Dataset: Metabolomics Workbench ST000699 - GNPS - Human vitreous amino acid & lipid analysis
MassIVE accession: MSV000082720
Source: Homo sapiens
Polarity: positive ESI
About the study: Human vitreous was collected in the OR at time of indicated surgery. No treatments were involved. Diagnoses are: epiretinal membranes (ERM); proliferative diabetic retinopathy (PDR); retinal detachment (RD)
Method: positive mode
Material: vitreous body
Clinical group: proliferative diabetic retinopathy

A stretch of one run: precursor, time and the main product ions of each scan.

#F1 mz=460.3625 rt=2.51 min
57.0721:5 57.0853:4 71.0517:3 109.1056:7 127.1112:13 155.1413:4 271.1879:69 299.1862:7 299.2208:100 299.2547:5 327.2560:55 355.2881:54 380.3367:5 425.3479:11 460.3591:93

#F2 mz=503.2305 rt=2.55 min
147.0240:19 165.0367:5 175.0128:7 186.9134:3 236.9742:3 321.0256:54 321.0448:15 328.2538:10 338.9572:3 377.0907:63 420.9746:34 433.1566:41 433.1814:8 461.2333:8 503.2313:100

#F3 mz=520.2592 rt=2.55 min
147.0193:9 241.0596:3 321.0271:40 347.0820:3 377.0916:100 433.1538:39 447.1721:8 503.2331:92 520.2610:19

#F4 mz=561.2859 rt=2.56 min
59.0627:16 59.0735:6 455.1505:3 500.9573:27 561.2808:100

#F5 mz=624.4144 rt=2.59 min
59.0619:20 221.0829:12 624.4137:100

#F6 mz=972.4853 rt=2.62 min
581.2426:14 637.3045:100 654.3317:28 972.4819:20

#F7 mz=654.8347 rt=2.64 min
337.0242:8 393.0870:8 469.1183:5 525.1807:22 581.2426:75 582.2473:8 637.3037:100 638.3112:22

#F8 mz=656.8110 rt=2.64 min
525.1828:5 526.1805:5 527.1882:9 581.2421:17 582.2435:10 583.2479:42 637.3048:39 639.3124:100 654.3300:4 656.8087:7

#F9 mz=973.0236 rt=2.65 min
581.2433:15 582.2466:5 637.3054:100 638.3106:50 654.3338:30 655.3362:15

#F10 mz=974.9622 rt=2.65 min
581.2425:14 637.3056:100 638.3091:14 639.3115:11 640.3145:5 654.3301:19 655.3328:4 656.3400:4 659.2871:68 966.4567:4 974.9587:73

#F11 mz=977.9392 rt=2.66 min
637.3052:4 659.2869:93 659.7926:7 660.2878:40 974.7906:3 977.9371:100

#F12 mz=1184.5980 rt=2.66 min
397.1994:6 531.2741:100 548.2990:14 637.3060:5 1184.5966:41

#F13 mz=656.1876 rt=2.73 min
526.1838:5 527.1861:7 581.2415:4 582.2430:18 583.2490:39 637.3022:4 638.3090:23 639.3121:100

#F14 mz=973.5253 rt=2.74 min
581.2393:16 582.2433:11 583.2495:6 637.3051:100 638.3083:91 639.3090:24 654.3330:27 655.3371:26 656.3348:7

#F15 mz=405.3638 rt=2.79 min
59.0630:58 71.0916:2 102.1339:5 149.0256:3 159.0833:3 170.9243:4 194.9187:5 198.9552:2 238.9138:5 240.9094:3 241.0213:14 262.1146:3 301.0168:5 309.2055:5 319.3046:8 370.2570:25 388.2212:5 405.3669:100

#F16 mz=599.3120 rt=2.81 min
69.0459:19 119.0854:23 133.0615:5 263.1261:13 397.1960:7 397.2160:5 411.1794:4 531.2748:100 599.3115:70

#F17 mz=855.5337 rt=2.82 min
325.2722:45 553.2584:100 855.5456:30

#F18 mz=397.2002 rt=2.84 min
113.0649:7 119.0862:67 133.0670:9 135.0862:5 157.1047:8 207.0984:3 256.9615:16 256.9764:10 263.1281:3 276.9238:20 338.9623:4 397.1981:100

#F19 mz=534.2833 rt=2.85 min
113.0581:3 119.0871:40 120.0895:31 121.0947:13 133.0634:20 134.0713:17 236.1480:4 266.1345:5 397.0474:14 398.1844:6 399.2078:17 413.1961:6 414.1836:11 433.1491:6 433.1682:9 534.2860:100

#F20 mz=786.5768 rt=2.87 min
119.0842:3 256.2998:100 397.2005:4 531.2672:12 786.5652:58

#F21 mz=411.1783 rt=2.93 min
104.9898:17 128.9528:5 133.0676:80 262.8902:21 278.9451:47 411.1793:100

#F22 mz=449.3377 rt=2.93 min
59.0627:100 238.9608:17 344.9360:10 367.2427:5 391.2366:5 449.3427:98

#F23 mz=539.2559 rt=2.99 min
107.0497:8 131.0488:10 131.0888:7 159.0813:31 175.0163:11 224.0627:1 231.0758:15 253.1277:6 330.9436:5 373.1132:3 374.9214:1 416.9572:3 456.9877:6 483.1850:8 539.2590:100

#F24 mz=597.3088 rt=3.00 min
59.0648:23 372.9346:3 372.9578:6 403.2104:6 455.1377:69 473.1304:6 473.1463:14 537.2816:30 597.3083:100

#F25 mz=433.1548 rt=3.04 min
57.0762:5 101.0135:3 119.0840:8 120.0907:4 147.1145:7 214.9510:4 215.1419:9 216.9525:4 223.0535:10 244.9965:7 256.9599:3 266.9751:4 271.2060:14 279.1168:8 289.9620:5 321.0263:15 326.8566:4 328.9382:2 328.9804:4 335.1740:9 335.2006:2 345.0536:4 377.0946:12 414.9558:3 415.2174:5 416.2137:18 416.2308:10 433.1516:100

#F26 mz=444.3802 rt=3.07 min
59.0638:54 59.0864:3 256.0099:5 309.2238:14 323.2224:3 384.2564:5 444.3801:100

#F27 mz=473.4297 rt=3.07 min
59.0619:14 59.0667:11 59.0869:5 88.1140:100 414.2581:23 473.4340:50

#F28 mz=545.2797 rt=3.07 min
165.0332:7 183.0415:19 229.0037:41 355.2849:4 379.1071:9 380.9410:4 383.3089:10 384.3202:11 435.1692:100 545.2794:45

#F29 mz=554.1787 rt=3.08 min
207.0330:11 223.0633:34 225.0363:9 266.9886:5 267.0014:11 281.0520:18 297.0876:4 341.0187:9 355.0710:76 371.1008:100 419.1807:7 420.1732:6 420.1898:17 537.1380:6 552.4706:4 554.1762:20

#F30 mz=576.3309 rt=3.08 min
88.1135:15 119.0864:42 133.0667:8 135.0768:7 263.1312:11 367.9065:4 397.1992:28 411.1773:4 497.9103:18 523.0874:9 531.2724:100 531.3022:5

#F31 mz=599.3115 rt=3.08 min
69.0469:33 119.0839:14 133.0599:4 235.1474:19 397.1964:14 531.2701:100 599.3079:64

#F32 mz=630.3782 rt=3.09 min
100.1156:22 119.0866:13 217.1203:4 263.1218:3 397.1996:7 411.1758:3 531.2750:82 630.3845:100

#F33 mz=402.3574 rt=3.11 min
83.0969:2 85.1004:2 88.1117:6 88.1183:1 113.0559:2 114.0945:2 131.0618:1 139.1143:2 174.1471:4 232.9709:3 269.2479:27 301.2159:3 367.3173:1 385.2454:1 385.3363:11 402.3562:100

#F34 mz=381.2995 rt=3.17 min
195.1267:5 260.9631:9 298.9500:2 323.0610:1 323.2239:12 341.2246:2 341.2460:7 346.1966:2 363.3199:2 381.2986:100

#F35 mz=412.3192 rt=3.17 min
57.0757:5 89.0578:6 100.1114:5 107.0705:14 257.2057:5 275.2577:100 330.2427:34 351.2926:4 351.3175:12 352.3118:74 352.3395:4 371.1810:5 377.3451:14 395.2772:7 395.2953:11 412.3219:52

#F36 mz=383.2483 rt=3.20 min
323.2245:100 324.2308:4 341.2348:32 383.2505:21

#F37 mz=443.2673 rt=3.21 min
309.2097:34 323.2248:100 324.2269:4 327.2209:13 341.2357:31 383.2456:20 401.2618:5 443.2667:32

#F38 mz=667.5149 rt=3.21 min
309.2101:18 323.2259:42 327.2173:5 341.2352:15 383.2466:7 607.4950:41 625.5034:4 667.5160:100

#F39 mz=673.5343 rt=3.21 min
329.2422:100 367.2804:15 389.2621:5 613.4987:3 631.5131:5 673.5325:62

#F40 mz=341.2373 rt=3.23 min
323.2270:100 341.2382:34

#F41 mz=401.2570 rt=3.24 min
59.0637:3 323.2139:12 323.2274:91 341.0951:16 341.1118:12 341.2399:100 343.1930:16 383.2497:57 401.2571:64

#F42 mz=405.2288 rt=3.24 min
237.2304:5 323.2255:64 323.2501:4 341.2370:12 364.2513:6 364.2594:2 405.2267:100

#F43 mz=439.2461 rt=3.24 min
133.0832:4 336.1799:15 337.1884:6 338.2024:100 356.2082:14 356.2237:16 379.2339:21 398.2079:5 398.2234:10 439.2474:23

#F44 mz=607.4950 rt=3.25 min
219.1785:7 323.2271:100 341.2365:45 359.2531:8 547.2411:8 607.4972:80

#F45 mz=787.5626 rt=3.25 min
309.2133:21 327.2152:5 383.2396:8 401.2537:9 443.2227:4 443.2700:100 461.2722:5 503.1880:10 607.4926:8 635.4681:4 635.5047:5 653.4840:7 653.5177:4 667.5151:93 668.5071:4 727.4467:15 727.5406:43 787.5534:69

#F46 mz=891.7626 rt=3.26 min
323.2251:42 341.2380:23 359.2496:4 547.3336:12 607.4983:100 625.4981:15 643.5270:5 787.5104:11 805.5092:5

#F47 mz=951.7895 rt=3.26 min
323.2261:5 607.5011:16 667.5176:100 685.5325:4 891.7750:12 951.7906:29

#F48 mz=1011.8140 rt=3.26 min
309.2087:3 667.5184:100 685.5372:3 727.5480:10 951.7084:3 951.7866:15 1011.8064:78

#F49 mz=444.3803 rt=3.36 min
59.0635:71 94.0869:3 98.9775:2 156.9810:3 296.9648:4 315.1789:6 323.2205:33 324.2295:60 327.2911:4 332.9029:3 341.2353:4 342.2446:33 356.0372:5 358.0180:4 371.2207:3 384.2532:22 385.3321:6 402.2600:4 427.2572:3 427.3935:6 444.3798:100

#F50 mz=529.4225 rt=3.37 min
59.0646:45 139.1227:27 327.2324:8 357.2446:19 362.9505:3 365.2220:11 375.2384:17 382.2585:11 409.2293:12 413.2606:9 423.2376:26 427.2003:18 443.2352:6 473.2054:19 529.4180:100

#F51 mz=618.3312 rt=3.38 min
88.1135:20 513.9781:3 531.2747:1 541.2774:2 601.3387:4 601.3658:1 618.3297:100
